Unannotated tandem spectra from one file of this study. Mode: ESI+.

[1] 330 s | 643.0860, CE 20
strong (>30%): 360.0520
medium (5-30%): 378.0621 403.0440 404.0446 448.0324
weak (<5%): 218.0425 359.0539

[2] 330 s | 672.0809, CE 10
strong (>30%): 429.0605 447.0711 672.0804
medium (5-30%): 477.0272 495.0380

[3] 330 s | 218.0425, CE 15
strong (>30%): 218.0424
weak (<5%): 176.0704 190.0860 194.9435 194.9978 200.1283

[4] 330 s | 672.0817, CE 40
strong (>30%): 226.0390 252.0183 270.0289
medium (5-30%): 208.0284 234.0077 244.0496 341.0812 359.0918 371.0920
weak (<5%): 397.0718

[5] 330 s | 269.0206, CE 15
strong (>30%): 226.9988 244.0254
medium (5-30%): 168.9934 187.0039 205.0890 226.0148 245.0093 269.0209
weak (<5%): 121.0286 146.9840 251.9940

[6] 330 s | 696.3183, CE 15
strong (>30%): 696.3182
medium (5-30%): 274.0920 347.1924 550.2716
weak (<5%): 187.1079 218.0430 228.1341 292.1027 431.2136 551.2749

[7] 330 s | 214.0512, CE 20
strong (>30%): 191.0354
medium (5-30%): 126.0440 143.0143 171.9447 209.0460 214.0513
weak (<5%): 140.9984 148.0044 188.0598

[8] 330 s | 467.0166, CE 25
strong (>30%): 170.9962 189.0068 250.9531 268.9635 272.9738 290.9844 308.9951 312.9535 330.9641
medium (5-30%): 137.0593 152.9857 172.9424 227.0710 232.9425 232.9967 281.0331 286.9742 289.9719 291.0698 291.9881 294.9428 309.0269 327.0387 467.0164
weak (<5%): 114.0658 214.9858 263.0221

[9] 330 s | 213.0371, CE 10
strong (>30%): 213.0371
weak (<5%): 121.0285 128.0007 141.0160 169.9912 172.0057 172.0646 185.1034 187.0071 189.9790 190.0752 195.0644 195.1127

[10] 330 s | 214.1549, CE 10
strong (>30%): 214.1549
weak (<5%): 146.0921 172.9769 185.1031 192.0289 195.9587

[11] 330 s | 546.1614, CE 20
strong (>30%): 426.2119
medium (5-30%): 58.0645 250.1797 427.2153

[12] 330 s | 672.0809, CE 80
strong (>30%): 197.0123 215.0229
medium (5-30%): 56.9650 169.0174 179.0017 196.0283 208.0283 226.0389
weak (<5%): 151.0070 187.0280 190.0176 236.0232 238.0387

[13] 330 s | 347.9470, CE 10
strong (>30%): 121.0281 267.9901 347.9463
medium (5-30%): 137.0593 224.0003 268.9932 286.0007

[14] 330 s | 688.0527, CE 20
strong (>30%): 357.0534 445.0333
medium (5-30%): 164.0707 369.0539 401.0433 413.0430
weak (<5%): 267.9906 375.0642

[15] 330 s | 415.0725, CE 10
strong (>30%): 415.0719
weak (<5%): 218.0423 219.0456 220.0478 239.0896 349.0854 371.0824 379.0962

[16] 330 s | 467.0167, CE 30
strong (>30%): 137.0594 170.9962 189.0067 250.9531 268.9635 272.9738 290.9845 312.9535 330.9641
medium (5-30%): 152.9856 172.9425 190.9531 193.0170 211.0274 214.9860 227.0710 232.9424 232.9967 263.0225 281.0332 286.9742 289.9722 291.9871 294.9429 308.9953 309.0274
weak (<5%): 154.9321 214.9528 235.0272 251.0071 253.0381 299.0435

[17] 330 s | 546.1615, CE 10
strong (>30%): 426.2119
medium (5-30%): 427.2154 546.1616

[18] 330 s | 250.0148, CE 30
strong (>30%): 134.0602 170.9852 171.9929 180.9932 187.9878 199.0036 226.9987
medium (5-30%): 121.0285 122.0602 153.9823 169.9771 196.9873 221.9849 226.0387 232.0084 245.0092
weak (<5%): 58.0653 116.9973 152.9745 176.9636 192.9926 205.9894 217.0143 218.9767 227.0420

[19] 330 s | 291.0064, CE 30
strong (>30%): 224.0005
medium (5-30%): 205.9899 226.9988
weak (<5%): 114.0662 121.0285 134.0601 166.9791 168.1019 177.9950 180.9933 196.0056 227.0714 242.0111

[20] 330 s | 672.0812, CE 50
strong (>30%): 208.0281 226.0388 252.0180 270.0286
medium (5-30%): 179.0016 197.0122 215.0227 238.0386 244.0493
weak (<5%): 190.0177 234.0077

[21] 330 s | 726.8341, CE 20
strong (>30%): 345.1397 726.8331
medium (5-30%): 173.0912 201.0860 240.0972 258.1075 286.1390 300.1185 317.1447 327.1291 346.1424 383.1919 554.7670 555.2688
weak (<5%): 440.2127

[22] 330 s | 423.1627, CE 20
strong (>30%): 423.1625
weak (<5%): 61.0389 178.2289 246.1118 247.0562 247.1072 248.0914 248.1277

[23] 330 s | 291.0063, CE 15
strong (>30%): 224.0004 247.0163
medium (5-30%): 226.9987 227.0711 250.0147 291.0099
weak (<5%): 114.0664 205.9898 249.9801 267.9905 268.0250

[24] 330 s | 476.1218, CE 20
strong (>30%): 179.0704 300.0901
medium (5-30%): 122.0272 211.0423 476.1226
weak (<5%): 233.0696 363.1662

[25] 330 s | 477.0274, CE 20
strong (>30%): 252.0181 270.0288 397.0710 415.0816
medium (5-30%): 371.0919 477.0293
weak (<5%): 179.0707 180.0739 234.0076 395.0556 413.0663

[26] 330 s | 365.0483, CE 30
strong (>30%): 189.0161
medium (5-30%): 121.0286 134.0602 189.0659 189.1025 199.0215 203.0537 252.0185 270.0292 365.0475
weak (<5%): 226.0389

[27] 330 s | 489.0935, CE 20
strong (>30%): 429.0609 447.0714
medium (5-30%): 294.0399 313.1200 360.0521 404.0455
weak (<5%): 252.0182 378.0617 385.0713

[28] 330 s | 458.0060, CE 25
strong (>30%): 270.0273 378.0490 396.0596
medium (5-30%): 252.0167 352.0696 379.0524
weak (<5%): 121.0264 271.0308 334.0589 360.0383 397.0630

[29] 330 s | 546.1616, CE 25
strong (>30%): 58.0645 426.2119
medium (5-30%): 250.1797 427.2150

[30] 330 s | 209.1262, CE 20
strong (>30%): 209.1264
weak (<5%): 122.0603 171.9930

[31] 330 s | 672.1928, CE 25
strong (>30%): 58.0615 426.2104
medium (5-30%): 250.1775 427.2139

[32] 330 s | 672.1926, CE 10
strong (>30%): 426.2103
medium (5-30%): 250.1774 427.2136
weak (<5%): 672.1846

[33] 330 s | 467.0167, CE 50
strong (>30%): 56.9645 137.0594 152.9856 170.9961 172.9425 189.0068 193.0169 211.0275
medium (5-30%): 98.9750 116.9856 127.0063 128.9855 136.9214 144.9805 154.9319 162.9912 190.9531 214.9860 232.9966 235.0275 263.0225 290.9845
weak (<5%): 70.0647 84.9592 110.9750 114.0659 126.9697 138.0626 140.9854 145.0168 146.9960 158.9961 186.9908 196.9755 250.9529

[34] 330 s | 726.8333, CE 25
strong (>30%): 345.1379 554.7657 555.2672 726.8329
medium (5-30%): 58.0611 173.0887 201.0838 250.1771 258.1055 286.1370 300.1163 317.1429 327.1273 346.1413 383.1903 469.7305 502.1113 555.7684 598.2820 683.3166 717.8278
weak (<5%): 86.0562 116.0669 171.0730 240.0949 383.1541 384.1932 440.2120 470.2325 515.2079 598.7839 626.7924 669.3009 683.8175 708.8218 718.3292

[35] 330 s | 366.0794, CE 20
strong (>30%): 190.0465
medium (5-30%): 190.0102 191.1056 366.0806
weak (<5%): 191.0500

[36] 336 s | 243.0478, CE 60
strong (>30%): 56.9650
medium (5-30%): 85.0287 116.9973 135.0079
weak (<5%): 70.0652 84.0809 91.0542 98.9868 163.9999 201.0069

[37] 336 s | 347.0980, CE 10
strong (>30%): 171.0655 347.0978

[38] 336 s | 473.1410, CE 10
strong (>30%): 169.0611 473.1413
medium (5-30%): 413.0860
weak (<5%): 53.9838 127.1278 147.8836 178.2253 192.1201 222.2804 237.8786 261.7080 309.2726 327.1113 384.9896 461.7025

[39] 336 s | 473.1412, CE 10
strong (>30%): 169.0611 473.1406
medium (5-30%): 375.0622 413.0869
weak (<5%): 80.8742 82.0919 88.1217 109.9577 115.8550 129.1227 143.0956 196.0614 203.8349 232.8213 297.1086 344.9397 351.8289 431.0962 449.8613 466.1942

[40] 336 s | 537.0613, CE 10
strong (>30%): 477.0283 495.0396 537.0602
medium (5-30%): 294.0401 302.1596 312.0506 334.1985 342.0983 397.0729 456.9786 495.9991 514.0101
weak (<5%): 152.0711 191.8349 298.9092 299.2477 377.0215 446.2980 457.1034

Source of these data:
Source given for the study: Homo sapiens
Title: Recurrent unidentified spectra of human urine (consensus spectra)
